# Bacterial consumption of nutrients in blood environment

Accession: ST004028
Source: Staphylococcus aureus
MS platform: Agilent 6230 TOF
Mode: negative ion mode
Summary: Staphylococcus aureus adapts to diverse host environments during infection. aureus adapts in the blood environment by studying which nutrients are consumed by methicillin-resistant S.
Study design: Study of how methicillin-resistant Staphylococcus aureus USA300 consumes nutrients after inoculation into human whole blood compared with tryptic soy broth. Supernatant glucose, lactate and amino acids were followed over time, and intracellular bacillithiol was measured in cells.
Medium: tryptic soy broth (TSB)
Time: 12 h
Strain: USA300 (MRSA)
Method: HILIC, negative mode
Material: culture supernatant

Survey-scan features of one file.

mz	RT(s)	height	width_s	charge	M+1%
199.806	65	1.2e5	21	-	-
298.119	65	4.9e4	4	-	-
200.092	66	1.4e5	5	-	-
357.165	66	8.9e4	4	-	-
314.115	66	5.9e4	5	-	-
238.065	66	5.2e4	4	-	-
335.136	66	4.7e4	4	-	-
165.054	67	1.3e6	5	1	10
201.031	67	1.1e6	5	1	11
331.118	67	1.8e5	4	-	-
258.097	67	1.8e5	5	1	14
535.109	67	1.4e5	4	1	29
343.150	67	8.4e4	4	-	-
294.074	67	5.3e4	4	-	-
244.081	68	3.2e5	5	-	-
565.120	68	1.7e5	4	1	30
280.060	68	9.0e4	5	-	-
329.135	68	7.5e4	4	-	-
270.090	68	6.9e4	5	-	-
362.022	68	6.7e4	19	-	-
220.028	68	6.1e4	6	-	-
230.099	68	4.8e4	5	-	-
157.011	68	4.8e4	7	-	-
167.047	69	1.3e6	5	1	7
131.070	69	1.2e6	5	1	7
373.124	69	1.9e5	4	1	21
595.130	69	1.4e5	4	-	-
268.093	69	8.2e4	5	-	-
181.049	69	6.7e4	4	-	-
217.029	69	6.2e4	3	-	-
263.148	69	6.0e4	3	-	-
387.142	69	4.8e4	5	-	-
315.119	70	1.8e6	4	1	16
175.024	70	4.6e5	5	-	-
145.013	70	3.0e5	4	1	6
216.050	70	1.9e5	6	-	-
153.030	70	1.3e5	3	-	-
274.063	70	1.2e5	3	-	-
631.247	70	1.2e5	4	-	-
187.023	70	1.1e5	4	-	-
138.970	70	7.7e4	7	-	-
481.151	70	5.9e4	4	-	-
103.003	71	3.0e6	4	1	4
117.019	71	1.7e6	4	1	5
238.084	71	5.5e5	4	-	-
59.014	71	5.0e5	5	-	-
237.984	71	3.3e5	15	-	-
202.107	71	2.2e5	4	-	-
240.081	71	1.9e5	4	-	-
516.183	71	1.8e5	5	-	-
152.994	71	1.2e5	4	-	-
238.986	71	1.1e5	10	-	-
355.067	71	1.0e5	4	-	-
205.034	71	9.0e4	4	-	-
73.029	71	8.0e4	4	-	-
313.056	71	5.4e4	4	-	-
161.045	72	1.3e5	5	-	-
359.061	72	9.4e4	4	1	17
87.008	72	6.0e4	13	-	-
191.019	73	1.9e7	11	1	8
405.028	73	1.7e5	4	-	-
111.008	73	1.2e5	12	1	7
389.072	73	6.2e4	5	-	-
504.148	74	7.7e4	12	1	27
833.270	74	5.8e4	4	1	41
416.131	75	5.2e5	17	1	19
203.017	75	1.2e5	8	-	-
608.159	75	5.4e4	6	1	27
347.144	75	4.8e4	12	-	-
646.257	76	1.3e5	4	1	34
210.052	76	8.7e4	5	-	-
174.073	76	7.4e4	8	-	-
89.024	77	6.0e6	8	1	4
125.000	77	3.7e6	7	1	4
179.055	77	1.1e6	8	1	8
135.029	77	7.2e5	9	1	5
134.864	77	4.2e5	5	-	-
132.867	77	3.9e5	5	-	-
177.039	77	1.9e5	10	-	-
136.862	77	1.5e5	5	-	-
147.029	77	1.4e5	11	-	-
133.013	77	1.1e5	9	1	6
1108.044	77	1.1e5	10	1	28
196.037	77	6.5e4	10	-	-
257.033	77	4.7e4	4	-	-
133.049	78	4.3e5	8	1	7
147.064	78	2.1e5	10	1	7
243.967	78	1.4e5	8	1	19
185.041	78	8.1e4	10	-	-
165.022	78	5.1e4	5	-	-
187.041	79	2.7e6	8	-	-
186.044	79	6.8e5	8	-	-
119.034	79	5.4e5	10	1	5
188.048	79	2.5e5	7	-	-
183.041	79	1.4e5	11	-	-
189.046	79	6.2e4	10	-	-
160.060	79	5.8e4	12	-	-
188.951	80	1.9e5	7	-	-
218.066	81	2.0e5	8	1	12
248.076	82	1.0e5	14	-	-
